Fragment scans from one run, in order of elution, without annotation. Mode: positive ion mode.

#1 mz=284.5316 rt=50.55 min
200.0235 69
228.2722 100

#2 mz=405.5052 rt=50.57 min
271.2105 15
277.1216 13
279.0550 7
293.0801 100
294.1774 52
295.0229 12
321.1885 22
329.0863 12
335.1441 55
335.3027 22
336.1483 22
376.1769 4
387.3583 31
388.1803 18

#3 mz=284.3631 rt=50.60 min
228.0854 90
242.2734 100

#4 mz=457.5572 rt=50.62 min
248.2445 18
261.0854 71
313.0937 100
314.0512 12
343.1627 16
367.2422 10
369.1749 61
389.9922 8
411.2747 21
412.3725 8
415.2145 8
428.2126 10
440.2994 13
441.3801 9

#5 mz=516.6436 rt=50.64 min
233.1796 2
331.2422 2
345.2109 1
349.1952 4
355.1811 3
391.1227 2
431.2423 2
471.1484 2
494.8958 3
495.3167 100
495.7778 37
496.2920 7
499.3698 3

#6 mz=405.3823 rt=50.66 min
222.1480 10
237.0857 11
246.1491 10
268.9298 5
277.2107 7
293.1804 90
310.2108 14
328.1165 6
335.2149 100
346.9109 37
360.1205 6
386.3046 9
387.1159 4
387.3434 5

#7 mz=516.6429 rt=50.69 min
240.1482 2
253.1171 2
254.9920 1
349.1259 10
381.3845 4
391.2293 6
412.3683 2
418.1797 2
470.3956 2
473.3043 2
494.8974 3
495.3114 100
495.8239 47
496.2975 25

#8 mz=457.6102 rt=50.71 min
261.0906 65
262.1094 14
275.0848 12
313.1497 100
314.0625 7
342.9764 4
343.2845 4
345.0683 14
355.1171 4
369.1949 37
370.2253 9
398.2735 5
412.3203 7
441.2176 6

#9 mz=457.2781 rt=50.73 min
253.1179 10
261.1008 54
267.0860 4
275.0198 18
304.8982 4
313.1143 100
314.1555 12
321.1171 7
343.1342 25
348.1796 8
353.1167 4
369.1977 55
398.3066 4
411.1597 6

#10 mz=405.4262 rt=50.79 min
277.0909 15
293.1437 100
299.2446 7
321.0776 41
330.2419 5
335.1922 90
336.0947 12
344.9294 7
347.1166 4
359.0994 28
359.3278 4
360.3670 5
378.1482 15
388.1157 5

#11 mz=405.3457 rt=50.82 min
235.1792 25
276.1171 11
277.1173 13
288.9293 17
293.1486 100
294.1728 28
321.1533 17
335.1603 81
335.3734 17
336.2422 35
359.2107 21
360.2822 10
368.1797 18
375.2112 16

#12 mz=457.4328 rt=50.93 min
243.0858 6
261.0792 17
313.1050 100
314.1861 8
336.1171 3
369.1897 17
374.2747 3
396.2108 5
401.1963 6
403.1171 6
428.1967 12
429.2293 18
438.1810 5
441.3749 3

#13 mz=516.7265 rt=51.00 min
320.1180 1
331.1804 2
347.2420 1
349.1599 10
368.3671 2
391.1792 1
410.3673 2
417.3046 2
469.3949 1
494.3052 3
495.3287 100
495.8175 63
496.3269 27
496.9005 2

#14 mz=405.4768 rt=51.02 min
291.2417 21
293.1099 100
295.1794 15
313.1792 12
320.8977 9
334.0851 7
335.1024 84
335.3935 20
336.2281 26
349.1173 9
362.9912 7
377.1484 12
386.3048 9
387.1428 25

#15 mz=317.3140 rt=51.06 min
256.2729 38
271.1794 100
288.1667 2

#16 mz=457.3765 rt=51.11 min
261.1398 34
262.0859 5
275.0095 7
313.1429 100
314.1927 4
369.2656 25
381.2420 5
396.2990 23
411.4147 4
421.3049 3
429.1199 4
436.4297 4
438.4615 8
439.2421 4

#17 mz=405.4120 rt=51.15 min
222.9917 6
265.1165 10
268.8331 3
277.2103 18
291.1483 15
293.1354 24
322.2108 20
327.2112 13
335.2491 100
336.2681 31
359.1257 31
360.3360 11

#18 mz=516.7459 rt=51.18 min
313.1265 1
349.1687 5
361.1446 1
469.3197 2
474.2110 2
479.2771 2
495.3125 100
495.7844 38
496.3561 8
507.3265 2
507.8410 1

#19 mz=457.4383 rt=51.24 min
261.0729 57
278.1484 5
313.1483 100
314.1690 11
343.3092 7
352.1797 8
353.0854 5
361.1795 3
369.1988 43
370.1322 4
389.2126 5
411.2973 10
412.0859 7
438.2117 3

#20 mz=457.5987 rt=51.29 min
261.0733 45
275.0331 13
313.1471 100
314.1644 12
329.9615 5
337.0860 3
342.2115 3
343.2341 10
357.1500 3
369.2197 40
370.1422 12
389.2062 3
411.2902 11
430.2421 5

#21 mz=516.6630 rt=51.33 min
254.1612 12
349.1446 10
395.2515 17
396.2288 4
463.2815 5
488.2735 4
495.3388 100
495.8222 34
496.3576 10
506.8673 6
507.3315 90
507.8463 51
508.3863 7
508.8390 5

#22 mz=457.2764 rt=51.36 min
261.1389 58
262.0751 10
301.9297 6
313.1490 100
337.2097 3
343.1771 10
369.2065 21
389.0647 12
399.2490 5
400.2496 4
402.1779 3
411.3138 21
421.1802 4
434.2425 10

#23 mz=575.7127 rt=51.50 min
393.2232 100
394.1865 43
440.2247 47
445.3483 30
474.2422 53
529.3724 32
540.8839 35
542.3356 20
547.3367 27
552.0549 26
565.3921 19
565.8866 76
573.1954 23
573.4331 24

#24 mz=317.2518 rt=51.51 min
227.1787 100

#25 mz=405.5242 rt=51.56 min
223.0854 5
235.0548 7
277.2309 20
278.2104 4
293.1399 100
294.2104 10
295.1794 17
321.2240 9
335.2643 37
336.2054 15
349.1786 4
359.1291 18
361.1797 6
362.2136 14

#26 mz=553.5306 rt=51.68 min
232.9921 37
243.0235 17
277.1172 19
381.1794 31
426.0702 40
452.2122 21
508.3378 19
519.0543 17
525.2426 21
525.8985 17
528.8673 30
535.2423 30
543.4116 100
551.4259 31

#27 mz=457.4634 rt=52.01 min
259.0856 3
261.1165 23
261.3251 6
302.0858 10
313.1301 100
314.0788 3
325.1473 2
339.1483 3
369.2003 15
397.3673 2
411.3170 10
414.3046 4
415.2726 3
420.2420 4

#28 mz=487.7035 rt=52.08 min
302.0546 2
305.1490 100
306.1003 18
318.1482 5
319.1393 7
361.2109 7
412.2741 4
414.3050 4
430.2733 3
441.1823 5
445.2365 2
446.2732 7
469.3261 7
469.5121 3

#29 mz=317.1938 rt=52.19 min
250.0234 100
256.1164 76
259.0225 40
290.2421 87

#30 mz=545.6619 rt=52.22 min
349.1337 6
350.2328 4
375.2111 1
477.2219 1
499.3309 2
523.3929 2
523.9288 3
524.3673 100
524.8470 38
525.3114 8
525.9418 2

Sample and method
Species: Salinispora
Mass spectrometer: amaZon X
Preparation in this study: Crude extracts of Salinispora cultures analysed by LC-MS/MS in positive mode on an amaZon X ion-trap instrument.
Material: crude extract of culture
Method: positive mode, amaZon X ion trap
Project: Salinispora species from Brazil
